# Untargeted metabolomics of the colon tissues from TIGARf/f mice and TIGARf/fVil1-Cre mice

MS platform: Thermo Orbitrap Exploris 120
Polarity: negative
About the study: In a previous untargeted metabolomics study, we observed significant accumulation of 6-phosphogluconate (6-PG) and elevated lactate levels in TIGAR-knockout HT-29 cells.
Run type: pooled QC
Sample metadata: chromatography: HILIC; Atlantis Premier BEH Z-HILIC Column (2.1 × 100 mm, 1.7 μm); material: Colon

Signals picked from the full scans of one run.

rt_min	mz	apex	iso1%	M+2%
0.07	146.9660	5.5e6	-	-
0.34	473.2822	2.5e8	31	5
0.34	543.2962	1.6e7	33	6
0.34	489.2772	7.6e6	27	-
0.35	165.0408	1.4e7	-	-
0.35	848.5343	1.2e7	49	14
0.35	313.0785	8.1e6	4	15
0.36	374.2443	6.1e7	23	2
0.36	281.1581	5.8e7	17	5
0.36	205.1598	8.6e6	16	-
0.36	865.5022	8.6e6	50	-
0.36	371.0654	7.1e6	21	19
0.36	225.0076	6.9e6	-	-
0.36	558.2601	6.2e6	-	-
0.36	515.3378	5.8e6	39	-
0.36	309.2800	2.0e7	-	-
0.36	221.1547	1.7e7	20	-
0.36	517.3533	1.1e7	35	-
0.36	357.2793	6.5e6	28	-
0.36	233.1547	6.4e6	24	-
0.36	333.2800	6.0e6	32	-
0.36	363.2511	5.6e6	-	-
0.36	359.2949	5.2e6	-	-
0.37	331.2643	1.0e8	-	-
0.37	91.0221	2.3e7	-	-
0.37	239.0597	4.1e7	8	9
0.37	297.0472	2.3e7	11	17
0.37	240.0592	7.6e6	-	-
0.38	223.0284	1.7e8	6	10
0.38	283.2642	5.4e7	20	5
0.38	224.0279	2.6e7	9	7
0.38	519.3691	6.1e6	34	-
0.38	305.2486	2.0e8	25	3
0.38	329.2486	8.4e7	23	2
0.38	307.2642	3.2e7	20	-
0.38	332.2676	2.5e7	-	-
0.38	373.0446	1.2e7	-	-
0.38	339.1992	1.1e7	21	-
0.38	281.2486	7.6e8	18	4
0.38	303.2330	7.4e8	22	2
0.38	327.2330	2.7e8	23	2
0.38	325.1843	3.1e7	20	-
0.38	267.2330	1.1e7	-	-
0.38	155.0269	5.9e6	-	-
0.39	279.2330	6.7e8	20	2
0.39	202.0788	3.4e7	-	-
0.39	265.1479	3.2e7	16	-
0.39	301.2173	2.5e7	-	-
0.39	311.1687	2.4e7	-	-
0.39	203.0866	1.8e7	-	-
0.39	259.2431	9.9e6	21	-
0.39	227.2016	3.1e7	-	-
0.39	297.1133	1.7e7	22	-
0.39	309.2071	1.4e7	23	-
0.39	201.0709	5.8e6	-	-
0.40	255.2330	2.7e8	16	1
0.40	277.2173	4.8e7	21	7
0.40	297.1530	1.1e7	31	-
0.40	251.2017	6.0e6	-	-
0.40	245.1911	5.0e6	-	-
0.40	253.2173	1.8e8	18	-
0.40	149.0096	1.9e7	-	-
0.40	241.0870	6.4e6	-	-
0.41	307.1915	1.4e8	20	2
0.41	289.1809	4.3e7	21	-
0.41	165.0409	3.8e7	-	-
0.41	241.2173	9.7e6	-	-
0.41	241.0390	5.4e6	-	-
0.41	227.2017	4.6e7	17	-
0.41	299.0265	2.5e7	-	-
0.41	305.1758	1.1e7	22	-
0.41	410.2366	5.5e6	37	-
0.41	302.2207	5.1e6	-	-
0.42	299.2592	1.4e7	20	-
0.42	319.2279	2.4e7	25	-
0.42	225.1860	1.4e7	17	-
0.43	223.1704	1.2e7	21	-
0.43	321.2436	7.0e6	23	-
0.43	275.0053	5.6e6	-	-
0.43	213.1860	5.5e6	19	-
0.43	144.0455	5.0e6	-	-
0.43	297.2435	2.9e7	21	-
0.43	295.2279	2.7e7	20	-
0.43	199.1703	2.5e7	14	-
0.43	293.2122	5.9e6	21	-
0.43	377.0695	5.4e7	17	4
0.43	269.2122	2.9e7	18	-
0.43	285.2435	8.6e6	24	-
0.43	281.2123	6.8e6	20	-
0.44	185.1547	1.1e7	14	-
0.44	197.1547	6.2e6	13	-
0.44	453.3007	2.3e7	31	-
0.45	375.2899	3.3e7	27	3
0.45	271.2279	3.1e7	18	-
0.45	279.1966	2.6e7	18	-
0.45	249.1530	6.5e6	15	-
0.45	455.3163	8.8e7	31	-
0.45	469.2956	5.5e6	-	-
0.45	249.1495	5.1e6	22	-
0.46	291.0003	5.7e6	-	-
